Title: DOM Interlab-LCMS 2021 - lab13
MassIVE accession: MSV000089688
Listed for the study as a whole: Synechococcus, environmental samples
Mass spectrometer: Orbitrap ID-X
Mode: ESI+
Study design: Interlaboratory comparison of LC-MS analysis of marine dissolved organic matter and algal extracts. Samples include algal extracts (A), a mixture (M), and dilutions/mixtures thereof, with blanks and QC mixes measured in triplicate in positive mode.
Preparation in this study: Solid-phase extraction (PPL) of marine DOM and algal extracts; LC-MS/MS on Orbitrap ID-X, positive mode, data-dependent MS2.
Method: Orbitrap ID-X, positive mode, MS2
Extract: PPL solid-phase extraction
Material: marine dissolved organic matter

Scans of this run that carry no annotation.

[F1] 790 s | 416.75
[
69.14 / 206
81.15 / 350
83.17 / 228
95.18 / 559
109.21 / 495
121.22 / 246
123.24 / 340
137.27 / 210
299.53 / 215
307.57 / 406
317.56 / 634
321.60 / 922
331.59 / 243
335.59 / 707
349.62 / 518
367.65 / 999
368.65 / 206
385.68 / 94
399.71 / 264
]

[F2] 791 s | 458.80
[
81.15 / 230
95.18 / 300
109.21 / 273
121.22 / 178
123.24 / 221
147.26 / 317
165.29 / 225
211.34 / 196
229.37 / 562
243.40 / 209
331.59 / 307
349.62 / 365
359.61 / 999
360.62 / 205
363.65 / 235
373.68 / 88
377.64 / 800
381.68 / 121
391.67 / 729
392.68 / 180
409.70 / 278
410.71 / 80
423.73 / 173
427.73 / 420
428.73 / 101
441.76 / 148
458.75 / 97
]

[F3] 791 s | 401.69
[
81.15 / 846
83.17 / 365
95.18 / 779
97.20 / 475
109.21 / 441
121.22 / 332
125.22 / 385
135.25 / 357
203.33 / 501
275.51 / 368
293.54 / 393
303.53 / 619
307.57 / 759
321.56 / 898
339.59 / 609
353.62 / 999
385.68 / 125
401.67 / 209
]

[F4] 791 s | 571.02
[
87.13 / 41
89.15 / 999
90.15 / 43
130.22 / 94
131.20 / 23
133.22 / 914
134.22 / 49
173.54 / 26
177.29 / 279
178.29 / 22
221.36 / 39
283.46 / 51
327.53 / 49
371.60 / 972
372.60 / 225
553.98 / 33
571.02 / 277
]

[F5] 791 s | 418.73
[
81.15 / 77
83.17 / 72
97.20 / 94
121.22 / 67
125.22 / 102
163.31 / 75
189.30 / 83
190.30 / 80
203.33 / 204
204.33 / 170
245.42 / 82
246.42 / 108
259.45 / 84
260.45 / 66
285.49 / 999
313.55 / 196
388.66 / 151
389.67 / 23
402.69 / 54
]

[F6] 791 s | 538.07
[
281.57 / 350
282.56 / 999
283.56 / 238
299.60 / 350
300.61 / 84
537.87 / 72
537.91 / 27
538.07 / 307
]

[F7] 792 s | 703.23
[
87.13 / 98
89.15 / 999
90.15 / 39
130.22 / 83
131.20 / 43
133.22 / 975
134.22 / 55
173.54 / 50
175.27 / 32
177.29 / 303
178.29 / 29
221.36 / 60
265.43 / 21
283.46 / 54
327.53 / 23
415.67 / 20
459.74 / 47
503.81 / 748
504.81 / 257
686.19 / 32
687.20 / 22
703.24 / 472
]

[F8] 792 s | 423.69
[
69.14 / 21
71.16 / 19
81.15 / 20
87.13 / 22
89.15 / 207
109.21 / 22
127.24 / 22
133.22 / 175
149.17 / 12
151.25 / 20
173.54 / 33
177.29 / 28
195.32 / 28
239.39 / 358
274.31 / 10
326.39 / 10
359.61 / 17
373.64 / 20
373.68 / 9
391.67 / 26
407.74 / 56
408.38 / 12
423.41 / 360
423.45 / 9
423.62 / 41
423.69 / 999
423.73 / 162
]

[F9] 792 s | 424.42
[
69.14 / 39
71.16 / 53
85.19 / 32
89.15 / 594
130.22 / 23
133.22 / 471
151.25 / 32
177.29 / 78
195.32 / 75
239.39 / 999
247.39 / 43
250.38 / 37
274.31 / 20
383.33 / 31
383.53 / 25
383.60 / 20
407.74 / 129
410.38 / 41
424.42 / 246
424.62 / 34
424.70 / 427
424.73 / 89
]

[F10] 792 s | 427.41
[
69.14 / 34
81.15 / 27
83.17 / 24
95.18 / 57
107.19 / 24
109.21 / 44
123.24 / 35
133.23 / 23
135.25 / 20
149.28 / 18
173.54 / 32
173.55 / 30
189.20 / 13
247.39 / 28
276.31 / 26
313.35 / 11
315.43 / 25
317.35 / 12
317.56 / 20
328.39 / 29
331.38 / 19
349.66 / 12
359.65 / 28
372.30 / 12
377.64 / 18
377.68 / 19
385.33 / 14
409.68 / 13
409.74 / 14
412.38 / 19
427.38 / 13
427.41 / 999
427.67 / 449
427.71 / 49
427.73 / 11
]

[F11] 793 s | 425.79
[
69.14 / 114
81.15 / 112
89.15 / 680
90.15 / 130
95.18 / 139
101.16 / 110
107.19 / 95
109.21 / 184
123.24 / 113
133.22 / 450
134.22 / 127
177.29 / 94
239.39 / 599
240.39 / 588
343.47 / 317
359.65 / 47
361.63 / 110
375.66 / 127
408.75 / 154
425.41 / 999
425.71 / 319
]

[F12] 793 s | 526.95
[
89.15 / 650
90.15 / 21
130.22 / 64
133.22 / 704
134.22 / 53
173.54 / 26
177.29 / 190
178.29 / 21
221.36 / 38
239.39 / 47
283.46 / 47
327.53 / 999
328.53 / 193
509.91 / 36
526.95 / 140
]

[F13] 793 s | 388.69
[
81.15 / 108
85.11 / 36
95.18 / 188
109.21 / 112
111.15 / 207
115.15 / 37
121.22 / 90
135.25 / 89
173.54 / 72
251.49 / 229
261.48 / 100
279.51 / 303
289.50 / 279
307.53 / 999
308.54 / 192
325.56 / 949
326.56 / 190
339.59 / 267
388.75 / 35
]

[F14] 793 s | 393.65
[
69.14 / 65
71.16 / 43
85.19 / 26
89.15 / 458
95.18 / 31
107.18 / 33
117.17 / 131
130.22 / 23
133.22 / 258
151.25 / 52
173.27 / 33
177.29 / 49
195.32 / 999
199.31 / 35
223.34 / 43
237.36 / 23
377.70 / 69
393.65 / 675
]

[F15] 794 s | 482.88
[
89.15 / 625
90.15 / 23
130.22 / 59
133.22 / 512
134.22 / 31
177.29 / 156
195.32 / 39
239.39 / 44
283.46 / 999
284.46 / 146
465.84 / 30
482.88 / 53
]

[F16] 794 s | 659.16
[
87.13 / 74
89.15 / 999
90.15 / 34
131.20 / 32
133.22 / 878
134.22 / 54
173.54 / 32
175.27 / 22
177.29 / 284
178.29 / 20
221.36 / 58
265.43 / 34
283.46 / 21
327.53 / 20
371.60 / 36
415.67 / 48
459.74 / 821
460.74 / 195
642.12 / 33
659.16 / 448
]

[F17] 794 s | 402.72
[
81.15 / 470
95.18 / 591
109.21 / 476
115.15 / 346
121.22 / 248
123.24 / 266
125.22 / 245
135.25 / 262
199.33 / 932
203.33 / 530
213.36 / 432
276.51 / 468
304.54 / 784
308.57 / 999
322.57 / 947
340.59 / 648
354.62 / 842
386.68 / 129
]

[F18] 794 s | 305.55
[
66.95 / 38
71.16 / 102
81.15 / 134
91.14 / 109
93.16 / 124
95.18 / 128
107.19 / 116
109.17 / 97
109.21 / 175
110.00 / 45
121.22 / 112
123.20 / 92
135.25 / 112
142.85 / 42
196.83 / 52
230.08 / 41
243.86 / 39
277.53 / 275
305.49 / 86
305.51 / 95
305.55 / 999
305.61 / 198
]

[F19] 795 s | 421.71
[
71.16 / 16
87.13 / 75
89.15 / 253
95.18 / 21
109.21 / 24
113.21 / 25
121.22 / 20
130.22 / 27
133.22 / 170
145.19 / 16
149.17 / 11
151.25 / 18
173.55 / 17
177.29 / 24
195.32 / 61
237.37 / 16
239.39 / 239
240.39 / 16
371.66 / 8
377.68 / 7
389.66 / 9
389.69 / 10
403.70 / 10
421.66 / 18
421.71 / 999
421.74 / 47
]

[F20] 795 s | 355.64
[
69.14 / 74
81.15 / 62
95.18 / 75
107.19 / 47
109.21 / 76
121.22 / 72
123.24 / 52
135.25 / 50
149.28 / 47
173.54 / 92
277.53 / 260
287.52 / 43
305.55 / 999
306.55 / 222
309.21 / 23
323.58 / 51
355.63 / 858
355.66 / 26
355.77 / 30
]

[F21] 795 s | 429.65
[
69.14 / 224
81.15 / 212
83.17 / 260
85.15 / 153
95.18 / 306
97.20 / 179
109.21 / 341
121.22 / 194
123.24 / 217
129.22 / 146
137.27 / 163
146.85 / 96
189.20 / 85
189.30 / 382
203.33 / 153
206.40 / 179
301.44 / 166
331.59 / 180
380.66 / 145
381.68 / 149
389.65 / 76
398.69 / 100
411.66 / 98
412.72 / 149
413.74 / 104
429.65 / 922
429.69 / 365
429.74 / 999
]

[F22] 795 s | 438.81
[
89.15 / 451
130.22 / 41
133.22 / 388
151.25 / 39
177.29 / 68
195.32 / 41
239.39 / 999
240.39 / 83
421.77 / 28
]

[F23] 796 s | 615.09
[
87.13 / 66
89.15 / 999
90.15 / 35
130.22 / 25
131.20 / 33
133.22 / 830
134.22 / 48
173.54 / 43
177.29 / 261
178.29 / 22
221.36 / 64
265.43 / 26
283.46 / 29
309.50 / 23
327.53 / 42
371.60 / 51
415.67 / 803
416.67 / 171
598.05 / 41
615.09 / 365
]

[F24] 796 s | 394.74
[
89.15 / 426
107.18 / 36
130.22 / 39
133.22 / 267
151.25 / 53
177.29 / 53
195.32 / 999
196.32 / 73
]

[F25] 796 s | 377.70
[
71.16 / 36
85.19 / 20
87.13 / 102
89.15 / 999
90.15 / 34
107.18 / 76
130.22 / 45
133.22 / 525
134.22 / 28
151.25 / 103
173.55 / 33
177.29 / 80
195.32 / 998
196.32 / 72
345.59 / 28
377.64 / 111
]

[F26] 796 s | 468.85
[
69.14 / 62
71.16 / 29
81.15 / 88
89.15 / 730
95.18 / 61
107.19 / 33
109.21 / 45
121.22 / 31
123.24 / 36
133.22 / 518
135.25 / 34
177.29 / 160
195.32 / 43
239.39 / 83
283.46 / 999
284.46 / 126
401.70 / 23
419.73 / 31
451.81 / 73
452.82 / 32
468.77 / 44
468.80 / 21
468.85 / 35
468.88 / 217
]

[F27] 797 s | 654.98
[
107.19 / 20
147.26 / 27
173.54 / 35
173.55 / 24
337.36 / 127
393.48 / 135
469.58 / 74
525.70 / 321
526.71 / 102
581.82 / 856
582.82 / 300
619.95 / 20
637.88 / 25
637.94 / 999
638.94 / 417
654.99 / 39
]

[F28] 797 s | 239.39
[
78.89 / 36
79.94 / 37
81.15 / 50
83.17 / 39
89.15 / 999
91.14 / 31
93.16 / 33
95.18 / 53
96.59 / 31
128.29 / 34
130.22 / 36
133.22 / 320
140.71 / 35
173.54 / 56
173.54 / 195
177.29 / 46
239.39 / 74
]

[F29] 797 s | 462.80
[
95.18 / 145
109.21 / 195
121.22 / 150
123.24 / 121
133.23 / 128
143.25 / 127
146.85 / 62
157.28 / 952
171.31 / 723
185.26 / 149
227.39 / 332
255.45 / 215
257.43 / 521
271.46 / 999
272.46 / 155
285.49 / 123
301.50 / 167
413.68 / 73
413.71 / 88
421.71 / 72
431.74 / 88
445.77 / 83
462.75 / 82
462.79 / 420
462.82 / 104
]

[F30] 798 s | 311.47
[
69.14 / 45
95.18 / 30
105.14 / 20
109.21 / 46
121.22 / 24
135.18 / 602
135.18 / 21
161.26 / 999
162.26 / 56
173.54 / 63
177.23 / 125
203.31 / 42
255.35 / 30
270.55 / 54
311.47 / 836
311.51 / 45
311.55 / 49
]

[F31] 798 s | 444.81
[
69.14 / 50
81.15 / 71
95.18 / 96
107.19 / 45
109.21 / 94
121.22 / 47
123.24 / 49
133.23 / 40
147.23 / 36
161.29 / 37
219.39 / 38
287.48 / 133
297.48 / 48
315.51 / 59
317.56 / 38
349.66 / 41
359.65 / 46
371.63 / 39
377.68 / 81
395.67 / 27
395.71 / 37
396.67 / 21
403.68 / 42
409.74 / 36
413.68 / 26
426.76 / 64
427.74 / 151
428.75 / 54
444.78 / 999
]

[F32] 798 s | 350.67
[
71.16 / 54
85.19 / 39
87.13 / 28
89.15 / 611
97.20 / 26
107.18 / 39
109.21 / 28
117.17 / 275
130.22 / 59
133.22 / 113
151.25 / 999
152.25 / 58
179.27 / 65
291.56 / 33
319.54 / 29
319.58 / 35
]

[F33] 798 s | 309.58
[
59.11 / 449
69.14 / 966
71.16 / 325
81.15 / 561
83.17 / 999
95.18 / 709
97.20 / 754
109.21 / 581
111.23 / 479
121.22 / 290
123.24 / 522
147.26 / 349
161.29 / 301
173.54 / 338
179.23 / 77
273.53 / 471
291.56 / 324
]

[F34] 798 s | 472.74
[
81.15 / 40
95.18 / 69
109.21 / 103
119.20 / 66
121.22 / 57
123.24 / 45
135.25 / 61
149.28 / 66
163.31 / 43
191.37 / 93
192.26 / 63
205.40 / 77
208.27 / 27
222.26 / 205
236.29 / 770
237.29 / 87
345.62 / 43
362.57 / 37
373.64 / 95
377.68 / 22
380.60 / 74
391.67 / 97
405.70 / 96
423.73 / 36
437.76 / 23
440.68 / 999
441.68 / 338
472.74 / 26
472.78 / 27
]

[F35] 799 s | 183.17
[
57.00 / 84
58.67 / 36
59.99 / 220
64.92 / 36
66.71 / 36
67.12 / 46
73.01 / 163
75.60 / 35
78.36 / 37
108.88 / 41
114.08 / 541
119.09 / 442
123.20 / 56
126.14 / 42
132.11 / 199
141.13 / 54
142.10 / 53
142.12 / 999
155.14 / 659
165.07 / 38
173.54 / 180
173.55 / 241
183.17 / 121
183.19 / 61
183.37 / 44
]

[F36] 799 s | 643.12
[
80.44 / 31
87.13 / 35
89.15 / 108
95.18 / 54
109.21 / 31
123.24 / 39
133.22 / 106
135.25 / 34
145.03 / 24
151.23 / 30
153.55 / 30
155.26 / 31
173.54 / 320
177.29 / 33
255.48 / 999
256.48 / 32
256.49 / 153
270.22 / 28
357.97 / 41
626.07 / 65
627.08 / 38
637.83 / 33
643.01 / 52
643.12 / 79
]

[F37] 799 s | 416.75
[
81.15 / 155
95.18 / 160
109.21 / 252
121.22 / 92
123.24 / 122
289.54 / 134
299.53 / 92
307.57 / 181
317.56 / 389
318.57 / 86
321.60 / 295
335.59 / 999
336.59 / 181
339.63 / 83
349.62 / 113
367.65 / 801
368.65 / 154
385.68 / 123
399.71 / 108
]

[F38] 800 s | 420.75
[
71.16 / 26
89.15 / 91
97.20 / 44
107.19 / 24
125.22 / 68
133.22 / 61
203.33 / 55
215.34 / 53
229.37 / 999
230.37 / 96
239.39 / 74
259.41 / 320
260.42 / 36
271.46 / 68
285.49 / 24
291.47 / 63
]

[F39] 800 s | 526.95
[
87.13 / 45
89.15 / 999
90.15 / 255
91.15 / 81
109.21 / 73
133.22 / 810
134.22 / 362
135.22 / 135
146.85 / 32
146.86 / 23
177.29 / 185
178.29 / 116
179.29 / 48
203.78 / 24
248.14 / 22
283.54 / 52
327.53 / 324
328.53 / 606
329.53 / 751
330.54 / 140
429.73 / 30
444.80 / 23
461.82 / 23
479.75 / 25
479.81 / 38
487.79 / 23
493.78 / 24
511.92 / 77
]

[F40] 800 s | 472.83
[
81.15 / 97
83.17 / 84
95.18 / 197
107.19 / 83
109.21 / 196
121.22 / 101
123.24 / 90
135.25 / 123
149.28 / 139
173.54 / 96
176.21 / 54
191.37 / 92
193.31 / 99
205.40 / 98
208.27 / 44
222.26 / 309
236.29 / 937
237.29 / 116
345.62 / 181
373.64 / 432
374.65 / 118
377.68 / 56
391.67 / 188
392.68 / 59
405.70 / 411
406.71 / 124
423.73 / 156
437.76 / 88
440.68 / 999
441.68 / 446
441.76 / 51
455.73 / 58
472.78 / 45
]
